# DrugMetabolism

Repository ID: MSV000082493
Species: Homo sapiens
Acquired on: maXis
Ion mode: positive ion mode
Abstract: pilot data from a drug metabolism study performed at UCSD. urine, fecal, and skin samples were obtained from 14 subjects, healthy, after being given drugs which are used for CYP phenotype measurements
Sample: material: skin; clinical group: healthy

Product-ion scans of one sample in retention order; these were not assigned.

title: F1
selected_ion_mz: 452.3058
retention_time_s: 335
peak_mz: [452.3038,450.3314,449.3267,436.3252,435.3666,435.3254,416.2524,357.2444,327.0791,267.1387,265.2586,243.2090,222.1578,177.1081,155.0986,141.1608,133.0838,127.0774,124.0755,102.0577,99.1192,89.0560]
I: [1.000,0.050,0.124,0.012,0.011,0.061,0.012,0.011,0.010,0.012,0.015,0.010,0.010,0.036,0.029,0.013,0.049,0.011,0.015,0.012,0.010,0.044]

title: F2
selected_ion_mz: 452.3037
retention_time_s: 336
peak_mz: [452.3035,450.3315,449.3244,437.3453,435.3229,434.2986,426.7295,423.3264,417.3837,415.3794,395.2914,381.3616,375.1440,329.1905,289.1310,221.1284,178.0860,149.0192,141.1104,111.0400,89.0547,80.0962]
I: [1.000,0.159,0.201,0.053,0.054,0.023,0.021,0.021,0.023,0.031,0.024,0.024,0.023,0.023,0.026,0.031,0.022,0.021,0.024,0.024,0.040,0.029]

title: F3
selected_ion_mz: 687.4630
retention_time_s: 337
peak_mz: [687.4655,685.9501,685.7619,685.4897,685.4269,684.5118,684.4467,656.9530,600.4633,524.4001,427.3440,397.3517,353.1925,261.1374,195.1204,177.1106,144.0779,141.1529,133.0819,131.0700,124.0780,85.0974]
I: [1.000,0.032,0.097,0.093,0.113,0.032,0.039,0.010,0.013,0.010,0.013,0.010,0.011,0.011,0.012,0.018,0.012,0.011,0.022,0.014,0.011,0.020]

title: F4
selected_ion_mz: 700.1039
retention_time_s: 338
peak_mz: [700.1027,698.4428,697.5636,697.5150,697.4701,684.5313,683.5344,639.4982,415.2533,357.3359,337.1029,313.3103,221.1407,188.1051,177.1126,166.0876,141.1619,134.0939,133.0828,127.1443,117.0879,89.0537]
I: [1.000,0.059,0.042,0.077,0.069,0.073,0.129,0.036,0.036,0.038,0.118,0.034,0.047,0.036,0.143,0.046,0.034,0.049,0.080,0.037,0.058,0.068]

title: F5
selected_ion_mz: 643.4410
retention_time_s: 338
peak_mz: [643.4399,641.9219,641.5215,641.4572,640.9372,640.6238,640.5172,640.4290,587.5180,441.2927,420.3708,415.2520,389.3240,229.1323,181.0664,177.1124,171.1004,144.0758,133.0844,117.0865,89.0541,83.0791]
I: [1.000,0.041,0.016,0.228,0.035,0.018,0.035,0.081,0.015,0.027,0.014,0.018,0.015,0.022,0.014,0.017,0.017,0.018,0.024,0.034,0.026,0.018]

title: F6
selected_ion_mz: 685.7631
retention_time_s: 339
peak_mz: [685.7626,684.0986,683.7773,683.5300,682.5331,682.4683,543.3683,459.2733,377.2196,265.1647,232.1338,225.2610,221.1339,210.1123,188.1042,177.1106,166.0844,144.0667,133.0845,117.0880,89.0554,85.0965]
I: [1.000,0.071,0.049,0.120,0.040,0.032,0.021,0.041,0.035,0.024,0.027,0.022,0.050,0.023,0.040,0.041,0.027,0.023,0.125,0.059,0.045,0.025]

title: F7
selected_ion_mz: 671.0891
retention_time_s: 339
peak_mz: [671.0859,669.5248,669.4415,669.1008,668.4854,668.3668,668.1207,667.9666,667.8005,667.5002,667.4572,663.7621,507.4141,407.1928,349.7387,340.2280,339.2243,298.1831,177.1108,166.0911,133.0870,89.0557]
I: [1.000,0.195,0.120,0.086,0.031,0.029,0.019,0.020,0.017,0.034,0.050,0.026,0.024,0.018,0.017,0.018,0.016,0.023,0.025,0.029,0.038,0.026]

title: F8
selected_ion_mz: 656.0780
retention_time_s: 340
peak_mz: [656.0761,654.4278,653.4785,649.4097,649.0898,648.7512,639.5087,505.3239,469.3501,447.2910,401.2224,383.2009,291.2180,221.1373,215.1454,210.1149,186.1245,177.1102,175.1303,133.0832,117.0876,89.0547]
I: [1.000,0.083,0.023,0.024,0.021,0.033,0.032,0.019,0.020,0.029,0.041,0.032,0.020,0.021,0.022,0.047,0.025,0.061,0.041,0.039,0.044,0.042]

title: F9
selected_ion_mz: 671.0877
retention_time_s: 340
peak_mz: [671.0880,669.5240,669.4503,669.1005,669.0441,668.7655,668.4620,668.3799,667.4972,667.4419,653.4979,601.4769,508.4201,507.4168,358.2705,340.2333,339.2308,271.0822,254.1400,215.1383,177.1101,133.0816]
I: [1.000,0.384,0.095,0.084,0.033,0.033,0.058,0.041,0.029,0.036,0.036,0.036,0.032,0.084,0.041,0.053,0.094,0.029,0.029,0.054,0.068,0.087]

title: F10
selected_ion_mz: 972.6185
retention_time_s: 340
peak_mz: [972.6189,970.6357,970.1414,969.6627,968.6474,940.0865,936.9230,928.6060,877.5052,769.5862,495.3612,449.3312,447.3283,400.7806,337.1034,263.1270,223.1641,177.1127,166.0908,144.0728,133.0854,97.0622]
I: [1.000,0.107,0.055,0.025,0.025,0.011,0.012,0.011,0.014,0.012,0.011,0.011,0.020,0.012,0.012,0.013,0.019,0.015,0.021,0.014,0.022,0.017]

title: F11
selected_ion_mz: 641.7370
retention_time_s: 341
peak_mz: [641.7361,640.0851,639.7481,639.6080,639.4889,639.4465,639.4044,638.6108,638.4980,634.0822,577.5438,338.8540,337.1049,325.2006,254.1383,199.1254,188.1038,177.1081,166.0869,133.0822,117.0878,89.0550]
I: [1.000,0.066,0.104,0.031,0.027,0.025,0.024,0.018,0.018,0.016,0.017,0.029,0.033,0.018,0.021,0.015,0.028,0.030,0.027,0.038,0.020,0.041]

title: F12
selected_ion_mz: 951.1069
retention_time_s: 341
peak_mz: [951.1059,949.3680,949.1378,948.6245,948.1339,947.9532,947.6423,947.5670,946.6746,939.7057,939.6125,918.1074,917.5953,906.5858,596.4227,446.8123,339.3070,284.3148,273.1818,188.0899,177.1132,133.0828]
I: [1.000,0.012,0.070,0.163,0.086,0.013,0.032,0.013,0.011,0.011,0.012,0.026,0.026,0.019,0.011,0.011,0.011,0.011,0.020,0.012,0.011,0.032]
